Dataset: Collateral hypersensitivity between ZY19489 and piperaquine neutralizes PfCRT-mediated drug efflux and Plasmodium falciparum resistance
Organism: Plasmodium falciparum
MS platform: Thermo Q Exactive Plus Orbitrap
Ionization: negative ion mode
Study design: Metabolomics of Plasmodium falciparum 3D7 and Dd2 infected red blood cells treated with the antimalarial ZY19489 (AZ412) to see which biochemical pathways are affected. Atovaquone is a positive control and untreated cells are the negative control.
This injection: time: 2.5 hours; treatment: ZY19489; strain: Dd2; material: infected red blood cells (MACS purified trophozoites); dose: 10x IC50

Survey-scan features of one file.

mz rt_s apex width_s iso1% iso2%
320.201 1243 7.2e4 4 - -
305.176 1243 4.6e5 5 22 -
446.275 1243 3.6e5 5 - -
484.413 1243 3.1e5 7 32 -
445.279 1243 1.5e5 5 - -
269.224 1243 1.1e5 7 - -
334.203 1243 9.7e4 6 - -
536.408 1243 7.0e4 5 - -
473.339 1243 6.7e4 57 - -
460.308 1244 4.8e5 5 23 -
290.177 1244 1.2e5 7 - -
507.345 1244 1.0e5 85 - -
399.360 1244 1.0e5 8 - -
436.263 1244 9.8e4 4 - -
382.276 1244 9.1e4 4 - -
299.223 1244 8.6e4 5 - -
358.240 1244 7.2e4 9 - -
552.475 1244 7.1e4 12 - -
405.290 1244 7.1e4 5 - -
477.371 1244 7.0e4 11 - -
439.274 1244 2.8e5 5 27 26
405.254 1244 1.9e5 15 - -
400.286 1244 1.8e5 5 - -
416.322 1244 8.0e4 14 - -
479.313 1245 2.6e5 59 - -
369.313 1245 1.2e5 11 - -
535.376 1245 1.1e5 25 - -
263.166 1245 9.5e4 5 - -
468.345 1245 8.2e4 22 - -
446.292 1245 8.2e4 26 - -
397.381 1245 7.3e4 5 - -
433.357 1246 2.2e5 6 - -
441.407 1246 2.0e5 16 - -
389.282 1246 1.6e5 8 32 -
256.192 1246 2.2e5 6 - -
467.386 1246 1.6e5 8 - -
390.339 1246 1.6e5 5 - -
453.290 1246 1.0e5 6 - -
556.434 1246 9.2e4 12 - -
676.164 1246 8.3e4 7 - -
433.249 1246 7.8e4 4 - -
271.228 1247 5.9e5 9 19 -
477.334 1247 3.6e5 8 27 -
344.224 1247 1.6e5 7 - -
346.261 1247 1.3e5 8 - -
365.318 1247 1.1e5 5 - -
480.298 1247 8.4e4 58 - -
533.433 1247 7.5e4 4 - -
485.433 1247 7.5e4 9 - -
471.264 1247 7.1e4 15 - -
420.361 1247 1.8e5 6 27 -
323.235 1248 2.6e5 8 20 -
433.321 1248 8.7e4 6 - -
420.324 1248 6.7e4 21 - -
428.258 1249 4.4e5 5 26 36
452.303 1249 3.4e5 5 25 -
401.303 1249 3.3e5 8 23 -
438.287 1249 2.6e5 8 26 -
455.277 1249 1.0e5 5 - -
382.297 1249 8.0e4 5 - -
524.444 1249 7.8e4 9 - -
454.330 1249 6.9e4 20 - -
451.355 1249 1.8e5 8 35 -
329.246 1249 1.1e5 9 - -
428.322 1249 9.6e4 23 - -
332.260 1249 9.3e4 4 - -
331.240 1249 9.1e4 8 - -
460.248 1249 8.8e4 18 - -
261.198 1249 8.3e4 4 - -
392.245 1250 2.2e5 8 25 -
370.261 1250 2.0e5 7 - -
457.285 1250 1.6e5 19 26 -
393.313 1250 1.3e5 9 - -
400.271 1250 9.7e4 64 - -
424.344 1250 6.5e5 7 25 -
440.314 1250 2.0e5 5 - -
403.238 1250 1.7e5 8 - -
367.297 1250 1.2e5 22 - -
498.429 1251 2.1e5 22 28 -
297.244 1251 1.5e5 5 - -
475.295 1251 7.4e4 6 - -
449.303 1251 6.3e5 6 25 -
348.255 1251 6.2e5 9 24 -
353.282 1251 5.5e5 12 21 -
385.344 1251 5.4e5 5 24 -
252.161 1251 3.2e5 6 - -
360.240 1251 2.9e5 6 23 -
485.280 1251 1.5e5 6 - -
447.362 1251 1.0e5 5 - -
333.256 1251 9.3e4 11 - -
414.335 1252 5.4e5 6 20 -
390.290 1252 1.6e5 5 - -
354.313 1252 1.5e5 5 - -
523.376 1253 5.4e5 6 29 -
404.282 1253 5.2e5 10 26 -
429.298 1253 4.2e5 8 25 -
493.365 1253 1.0e5 45 - -
390.249 1253 7.8e4 4 - -
464.303 1253 5.7e5 6 - -
346.240 1253 3.0e5 6 25 -
440.258 1253 2.4e5 6 31 36
388.227 1253 1.0e5 5 - -
361.264 1254 2.3e5 5 - -
272.224 1254 1.2e5 7 - -
325.287 1254 1.0e5 5 - -
441.371 1254 3.1e5 7 29 -
450.287 1254 2.8e5 23 27 -
426.243 1254 1.2e5 7 - -
372.232 1254 1.1e5 5 - -
362.248 1254 1.0e5 6 - -
455.269 1254 1.0e5 50 - -
414.315 1254 7.7e4 8 - -
346.203 1254 7.2e4 6 - -
363.261 1254 7.1e4 4 - -
357.277 1255 4.8e5 9 21 -
452.339 1255 2.5e5 9 - -
479.350 1255 9.0e4 71 - -
430.282 1256 3.8e5 6 24 -
379.298 1256 1.6e5 22 - -
489.334 1256 1.3e5 67 - -
475.263 1256 7.1e4 3 - -
279.164 1256 4.6e5 5 15 -
414.287 1256 1.6e5 22 - -
473.360 1256 9.5e4 12 - -
419.293 1257 4.8e5 16 - -
357.241 1257 3.6e5 5 19 -
411.360 1257 1.8e5 8 30 -
262.182 1257 1.5e5 6 - -
361.272 1257 1.4e5 8 - -
431.305 1257 1.4e5 6 - -
451.428 1257 1.1e5 28 - -
447.337 1257 8.0e4 13 - -
372.255 1257 1.1e5 6 - -
497.397 1257 7.8e4 16 - -
287.235 1257 7.1e4 7 - -
279.197 1258 8.5e4 4 - -
395.264 1258 7.5e4 6 - -
379.261 1259 2.6e5 6 22 -
279.233 1259 2.5e5 9 19 -
547.359 1259 2.1e5 5 - -
439.283 1259 1.8e5 7 - -
546.363 1259 1.0e5 5 - -
397.308 1259 5.8e5 12 24 -
337.287 1259 4.4e5 6 23 -
481.329 1259 3.6e5 15 28 -
383.293 1259 2.7e5 35 - -
376.250 1259 2.4e5 10 24 -
269.249 1259 2.0e5 14 - -
459.301 1259 1.6e5 15 - -
373.264 1259 1.5e5 6 - -
420.296 1259 1.4e5 14 - -
469.438 1259 1.1e5 14 - -
569.232 1259 1.0e5 5 - -
482.313 1259 8.7e4 12 - -
331.240 1259 6.9e4 6 - -
485.397 1259 6.8e4 13 - -
314.271 1260 2.3e5 12 20 -
421.381 1260 2.2e5 6 31 -
389.246 1260 1.9e5 6 - -
466.366 1260 1.6e5 6 - -
410.292 1260 1.2e5 14 - -
582.523 1260 1.1e5 29 - -
364.233 1260 8.1e4 5 - -
350.282 1260 8.1e4 5 - -
458.269 1260 7.2e4 5 - -
496.293 1260 7.1e4 6 - -
428.350 1260 7.0e4 10 - -
258.208 1260 4.1e5 5 16 -
309.219 1260 3.0e5 5 21 -
293.188 1260 2.9e5 6 - -
439.319 1261 4.0e5 18 28 -
471.300 1261 2.2e5 5 27 24
435.324 1261 1.4e5 24 - -
430.330 1261 8.6e4 18 - -
258.150 1261 8.1e4 5 - -
485.280 1261 2.4e5 5 29 31
433.357 1261 1.9e5 6 28 28
416.322 1261 7.1e4 8 - -
401.339 1262 3.2e5 13 24 -
403.298 1262 3.0e5 10 27 -
374.235 1262 1.9e5 6 24 -
341.318 1262 1.3e5 12 - -
397.381 1262 8.1e4 5 - -
439.392 1262 7.7e4 5 - -
353.201 1263 3.8e5 5 18 -
440.258 1263 3.7e5 6 26 36
376.323 1263 3.3e5 11 23 -
334.287 1263 1.8e5 8 - -
473.397 1263 1.5e5 21 29 -
395.365 1263 1.2e5 13 - -
467.277 1263 1.0e5 6 - -
470.361 1263 9.8e4 11 - -
283.228 1263 9.4e4 8 - -
512.298 1263 8.2e4 5 - -
263.166 1263 7.1e4 4 - -
464.303 1263 5.9e5 11 32 -
413.376 1263 3.8e5 11 26 -
526.460 1263 3.7e5 11 34 -
455.350 1263 3.2e5 27 - -
424.392 1263 3.1e5 9 25 -
269.213 1263 2.5e5 5 17 -
380.282 1263 1.8e5 9 - -
428.258 1263 1.7e5 5 25 32
469.329 1263 1.4e5 99 - -
382.297 1263 1.2e5 6 - -
403.274 1263 7.4e4 14 - -
452.303 1264 2.5e5 5 - -
452.387 1264 2.4e5 10 27 -
387.288 1264 1.5e5 17 - -
542.455 1264 9.5e4 57 - -
519.345 1264 8.4e4 77 - -
521.360 1264 7.0e4 88 - -
390.249 1264 5.9e5 5 16 105
354.266 1264 5.2e5 12 - -
389.253 1264 3.0e5 5 17 33
359.256 1265 5.5e5 5 17 -
366.227 1265 1.0e5 5 - -
456.354 1265 7.9e4 29 - -
360.219 1266 3.2e5 10 24 -
319.229 1266 1.5e5 8 - -
390.339 1266 1.5e5 6 28 -
408.240 1266 8.7e4 5 - -
279.197 1266 7.5e4 5 - -
445.309 1266 2.0e5 8 24 -
269.224 1267 1.3e5 5 - -
554.491 1267 8.5e4 10 - -
310.240 1267 8.1e4 10 - -
413.275 1267 7.4e4 5 - -
407.329 1267 2.7e5 9 29 -
428.314 1267 2.3e5 6 - -
510.428 1267 1.0e5 6 - -
272.166 1267 9.6e4 4 - -
658.592 1267 9.3e4 7 - -
513.448 1267 7.3e4 13 - -
554.528 1268 1.9e5 6 35 -
474.264 1268 1.5e5 6 - -
447.325 1268 9.4e4 47 - -
360.255 1268 7.6e4 7 - -
475.263 1269 4.1e5 5 28 -
397.228 1269 1.9e5 4 - -
402.266 1269 1.8e5 7 28 -
773.536 1269 1.4e5 79 - -
630.525 1269 7.6e4 25 - -
388.251 1269 7.5e4 44 - -
568.507 1269 6.1e5 24 37 -
747.520 1269 4.3e5 75 45 11
454.355 1269 2.1e5 9 27 -
458.317 1269 1.2e5 9 - -
441.290 1269 8.4e4 9 - -
458.350 1269 7.0e4 8 - -
413.339 1270 3.9e5 8 25 -
263.213 1270 1.4e5 5 - -
313.239 1270 1.1e5 6 - -
410.365 1270 1.1e5 6 - -
359.235 1270 1.0e5 5 - -
503.350 1270 8.6e4 48 - -
422.340 1270 7.0e4 21 - -
438.324 1270 6.8e4 5 - -
250.145 1270 6.3e5 5 14 -
357.277 1270 3.2e5 6 21 -
482.361 1270 2.5e5 9 25 -
342.266 1270 2.2e5 9 21 -
275.166 1270 2.0e5 5 - -
411.324 1270 1.8e5 15 30 -
477.317 1270 1.6e5 5 28 -
421.228 1270 1.5e5 5 - -
394.334 1270 1.2e5 9 - -
476.321 1270 1.0e5 5 - -
330.208 1270 7.0e4 7 - -
362.271 1271 1.2e5 8 - -
467.350 1271 5.6e5 13 31 -
443.306 1272 1.6e5 14 44 -
333.208 1272 1.4e5 7 - -
347.235 1272 1.1e5 6 - -
528.475 1272 1.1e5 9 - -
610.591 1272 1.0e5 14 - -
510.417 1272 9.8e4 6 - -
492.382 1272 7.7e4 24 - -
736.494 1272 7.6e4 56 - -
376.323 1273 4.5e5 8 29 -
455.422 1273 3.1e5 9 28 -
305.213 1273 1.9e5 11 - -
271.228 1273 1.6e5 5 - -
455.270 1273 1.1e5 6 - -
369.313 1273 1.1e5 9 - -
441.254 1273 1.0e5 5 - -
308.224 1273 9.9e4 8 - -
550.460 1273 9.4e4 9 - -
426.343 1273 8.0e4 8 - -
290.213 1273 9.8e4 5 - -
579.475 1273 9.1e4 24 - -
859.536 1273 8.6e4 35 - -
483.309 1273 8.5e4 7 - -
444.345 1273 6.8e4 6 - -
262.182 1274 2.2e5 8 - -
258.208 1274 1.9e5 6 - -
410.256 1274 1.8e5 6 26 -
416.293 1274 9.4e4 5 - -
406.238 1274 8.9e4 6 - -
440.314 1274 6.9e4 5 - -
396.296 1274 6.8e4 11 - -
483.418 1274 6.8e4 5 - -
447.337 1274 2.8e5 8 - -
483.381 1275 3.5e5 6 26 -
269.213 1275 2.9e5 5 - -
376.263 1275 2.6e5 6 19 35
517.366 1275 2.0e5 6 35 -
430.282 1275 1.5e5 6 - -
533.361 1275 8.4e4 82 - -
459.337 1275 7.7e4 5 - -
471.381 1276 4.9e5 17 30 -
370.261 1276 1.6e5 7 - -
295.228 1276 8.5e4 13 - -
449.334 1276 7.5e4 9 - -
429.371 1276 2.2e5 6 23 -
418.370 1276 1.5e5 8 - -
374.235 1276 1.5e5 6 38 -
448.340 1276 6.8e4 9 - -
475.332 1277 2.2e5 6 25 -
403.334 1277 1.2e5 6 - -
509.433 1277 1.2e5 13 - -
417.298 1277 8.6e4 9 - -
391.334 1277 7.1e4 8 - -
499.376 1277 3.9e5 6 26 -
440.258 1277 2.8e5 5 31 33
323.190 1277 1.7e5 5 - -
297.255 1277 1.1e5 5 - -
433.308 1278 6.4e5 6 25 -
512.444 1278 2.9e5 11 32 -
433.358 1278 2.4e5 8 32 32
467.386 1278 1.7e5 10 25 -
460.308 1278 1.5e5 5 - -
397.381 1278 9.6e4 6 - -
402.287 1278 7.6e4 38 - -
467.277 1278 7.4e4 5 - -
399.360 1279 5.1e5 11 24 -
344.281 1279 1.3e5 6 - -
416.303 1279 1.1e5 6 - -
257.213 1279 8.9e4 8 - -
461.324 1279 8.9e4 9 - -
291.197 1279 7.9e4 5 - -
460.376 1279 7.1e4 4 - -
382.261 1279 2.1e5 6 22 -
389.292 1279 1.6e5 9 - -
433.321 1279 9.1e4 18 - -
478.391 1279 7.8e4 15 - -
299.213 1279 7.4e4 5 - -
285.244 1279 7.0e4 17 - -
386.271 1280 1.2e5 6 29 -
343.297 1280 3.6e5 5 25 -
414.315 1280 3.0e5 6 - -
431.314 1280 2.2e5 6 22 -
416.313 1280 1.1e5 6 - -
378.339 1280 7.8e4 6 - -
424.344 1281 2.6e5 7 27 -
330.229 1281 2.4e5 6 18 -
281.174 1281 1.0e5 5 - -
484.402 1281 1.0e5 3 - -
496.376 1281 8.6e4 9 - -
459.232 1281 8.1e4 5 - -
341.282 1282 1.5e5 10 - -
320.200 1282 1.1e5 6 - -
465.407 1282 9.4e4 9 - -
461.378 1282 8.5e4 11 - -
377.258 1282 2.4e5 6 - -
379.256 1282 6.9e4 5 - -
335.191 1283 3.1e5 5 19 -
552.475 1283 9.9e4 7 - -
500.408 1283 7.7e4 6 - -
323.235 1284 5.1e5 5 20 -
390.266 1284 3.1e5 5 23 -
271.228 1284 2.4e5 5 19 -
373.264 1284 1.8e5 8 22 34
428.258 1284 1.3e5 5 - -
448.308 1284 1.1e5 12 - -
406.224 1284 1.0e5 5 - -
359.212 1284 8.3e4 5 - -
442.201 1284 6.9e4 4 - -
452.303 1284 2.6e5 6 26 -
330.244 1284 9.7e4 5 - -
392.282 1284 7.1e4 6 - -
514.674 1285 7.6e4 8 - -
475.393 1286 6.6e5 6 28 -
424.308 1286 3.0e5 8 26 29
384.277 1286 2.4e5 7 25 -
404.306 1286 2.3e5 6 - -
340.250 1286 2.1e5 9 18 -
495.379 1286 1.9e5 7 17 -
519.400 1286 1.6e5 6 25 -
474.397 1286 1.4e5 7 - -
449.340 1286 1.2e5 16 32 -
364.287 1286 1.1e5 8 - -
414.335 1286 8.1e4 7 - -
619.290 1286 7.9e4 5 - -
406.303 1286 7.6e4 5 - -
455.329 1286 7.6e4 5 - -
415.274 1286 7.4e4 6 - -
400.263 1286 7.1e4 6 - -
518.403 1286 7.0e4 5 - -
379.297 1286 3.0e5 7 25 -
